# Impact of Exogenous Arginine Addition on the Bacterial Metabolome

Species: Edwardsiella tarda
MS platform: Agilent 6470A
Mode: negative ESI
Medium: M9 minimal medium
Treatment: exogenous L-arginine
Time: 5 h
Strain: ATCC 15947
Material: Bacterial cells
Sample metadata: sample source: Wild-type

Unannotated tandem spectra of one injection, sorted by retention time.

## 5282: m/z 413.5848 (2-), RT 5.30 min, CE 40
78.9578	100
96.9684	25
134.0464	9
168.0290	7
221.0945	13
241.0724	11
280.0354	13
346.0569	18
413.5843	65
481.1146	9

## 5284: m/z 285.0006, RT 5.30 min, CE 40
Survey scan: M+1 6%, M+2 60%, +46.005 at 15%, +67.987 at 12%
116.9948	59
132.9894	33
137.0010	100
157.0079	44
180.9915	78
181.8969	45
183.9129	79
218.9652	68
218.9922	51
285.0020	55

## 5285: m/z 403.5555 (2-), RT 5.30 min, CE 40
78.9579	100
88.0392	61
116.0493	22
124.0391	39
134.0462	22
141.0660	26
167.0450	23
219.3613	31
256.0934	20
385.1539	30

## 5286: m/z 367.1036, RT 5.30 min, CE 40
133.0508	6
134.0361	23
149.0333	13
176.0569	32
192.0888	3
193.0499	34
204.0521	100
236.0783	10
336.0964	8
367.1035	5

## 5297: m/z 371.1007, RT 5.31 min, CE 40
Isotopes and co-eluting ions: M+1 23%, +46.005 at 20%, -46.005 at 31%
78.9578	100
96.9680	10
171.0050	43
199.0865	7
224.8137	5
235.9251	4
237.0444	4
371.0998	56

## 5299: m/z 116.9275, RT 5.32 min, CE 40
73.0282	1
99.9246	17
100.9248	2
116.9277	100

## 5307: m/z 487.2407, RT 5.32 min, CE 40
78.9578	100
96.9684	18
117.0176	4
128.0342	5
145.0600	2
218.7663	7
339.0788	3
357.0891	38
369.0890	15
487.2379	11

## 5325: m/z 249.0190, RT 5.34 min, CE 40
112.9845	100
116.9949	13
118.9939	14
134.0461	51
145.0098	15
181.0499	39
185.0222	13
218.0577	18
218.0845	21
228.9927	14

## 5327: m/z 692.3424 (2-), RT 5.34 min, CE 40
96.0079	5
127.0505	7
128.0341	12
130.0864	11
184.0725	9
221.8664	5
545.7708	9
560.2728	7
648.2902	5
692.3505	100

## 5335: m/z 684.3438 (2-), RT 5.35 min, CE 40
127.0502	6
130.0862	14
166.0616	7
184.0718	12
218.8820	7
249.1355	5
545.7698	14
560.2745	6
675.8278	4
684.3474	100

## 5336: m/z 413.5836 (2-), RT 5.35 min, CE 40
78.9578	100
96.9681	30
134.0464	8
158.9244	8
218.5544	45
241.0750	7
280.0368	11
346.0546	24
413.5833	58
481.1100	8

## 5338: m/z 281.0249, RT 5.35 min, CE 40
92.0493	100
124.0755	37
128.9946	41
133.0257	48
152.9961	42
157.0094	55
176.9963	47
177.0164	44
197.0027	41
217.0285	37
